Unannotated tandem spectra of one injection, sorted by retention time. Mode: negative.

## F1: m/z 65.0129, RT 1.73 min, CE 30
58.315, 11; 65.013, 999

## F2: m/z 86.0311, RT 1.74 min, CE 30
51.206, 135; 70.345, 137; 75.933, 180; 83.550, 141; 86.031, 999

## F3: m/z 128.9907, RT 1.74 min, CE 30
85.028, 999

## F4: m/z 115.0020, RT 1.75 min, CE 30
71.012, 999; 115.002, 65

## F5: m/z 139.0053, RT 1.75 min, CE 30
56.732, 50; 67.269, 48; 71.596, 51; 83.391, 56; 91.034, 49; 96.958, 999; 98.345, 50; 121.391, 48; 122.741, 52; 139.005, 280

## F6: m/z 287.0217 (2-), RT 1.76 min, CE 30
59.012, 65; 59.816, 42; 63.452, 41; 78.477, 44; 79.010, 43; 79.956, 793; 83.074, 52; 151.039, 68; 239.532, 297; 247.043, 353; 256.710, 48; 262.504, 52; 287.022, 999

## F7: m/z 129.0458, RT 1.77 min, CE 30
85.028, 999

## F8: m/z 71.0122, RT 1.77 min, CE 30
71.012, 999

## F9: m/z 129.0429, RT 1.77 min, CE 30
85.028, 999

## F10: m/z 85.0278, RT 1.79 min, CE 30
52.708, 30; 53.115, 31; 73.510, 32; 76.093, 32; 85.028, 999

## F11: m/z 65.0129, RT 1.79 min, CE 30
64.005, 15; 65.013, 999

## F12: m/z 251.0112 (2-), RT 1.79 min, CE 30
50.623, 48; 79.956, 999; 98.126, 51; 137.976, 58; 137.990, 49; 203.520, 290; 207.064, 58; 211.032, 469; 211.536, 72; 251.011, 726; 323.197, 51; 342.110, 93; 421.062, 70; 422.066, 87

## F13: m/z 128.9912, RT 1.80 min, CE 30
85.028, 999

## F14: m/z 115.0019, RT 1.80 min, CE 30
71.012, 999; 115.002, 51

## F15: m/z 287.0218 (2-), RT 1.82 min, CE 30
59.012, 109; 79.956, 808; 151.039, 102; 161.060, 30; 201.591, 30; 230.996, 35; 239.532, 425; 240.034, 28; 243.066, 26; 247.043, 264; 287.023, 999; 333.027, 26; 493.080, 43

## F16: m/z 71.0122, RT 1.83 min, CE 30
51.831, 11; 53.820, 13; 59.172, 12; 71.012, 999

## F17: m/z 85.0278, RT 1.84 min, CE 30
51.151, 40; 75.314, 34; 85.028, 999

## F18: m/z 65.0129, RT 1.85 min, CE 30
64.005, 14; 65.013, 999

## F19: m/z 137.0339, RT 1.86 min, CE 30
93.044, 999; 135.043, 106; 137.034, 274

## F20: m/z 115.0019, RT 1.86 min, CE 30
71.012, 999; 115.002, 63

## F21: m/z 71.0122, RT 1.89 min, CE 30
61.323, 119; 64.183, 158; 71.012, 999

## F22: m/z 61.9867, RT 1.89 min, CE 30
61.987, 999

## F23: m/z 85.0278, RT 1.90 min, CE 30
58.614, 75; 64.280, 66; 85.028, 999

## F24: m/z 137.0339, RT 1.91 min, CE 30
59.004, 71; 93.044, 999; 137.034, 129

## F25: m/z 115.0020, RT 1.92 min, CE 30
50.846, 43; 66.981, 45; 71.012, 999; 110.531, 50; 115.002, 55

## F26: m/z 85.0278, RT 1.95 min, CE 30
65.086, 101; 85.028, 999

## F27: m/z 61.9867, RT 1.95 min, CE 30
61.987, 999

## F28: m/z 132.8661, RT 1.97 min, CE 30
56.912, 22; 62.256, 22; 132.866, 999

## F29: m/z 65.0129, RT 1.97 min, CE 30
51.604, 10; 65.013, 999

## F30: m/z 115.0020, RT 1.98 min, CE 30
50.282, 81; 55.379, 88; 59.540, 85; 61.015, 79; 67.592, 76; 67.870, 74; 71.012, 999; 86.500, 76; 95.782, 81; 98.320, 82

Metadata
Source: Homo sapiens
Acquired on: Thermo Q Exactive Plus Orbitrap
Preparation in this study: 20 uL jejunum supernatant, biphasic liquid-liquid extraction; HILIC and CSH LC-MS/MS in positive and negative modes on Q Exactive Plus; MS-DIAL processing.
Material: jejunum lumen supernatant
Method: HILIC, negative mode
Time: time point 13
Sample: factor: Time point 13
Title: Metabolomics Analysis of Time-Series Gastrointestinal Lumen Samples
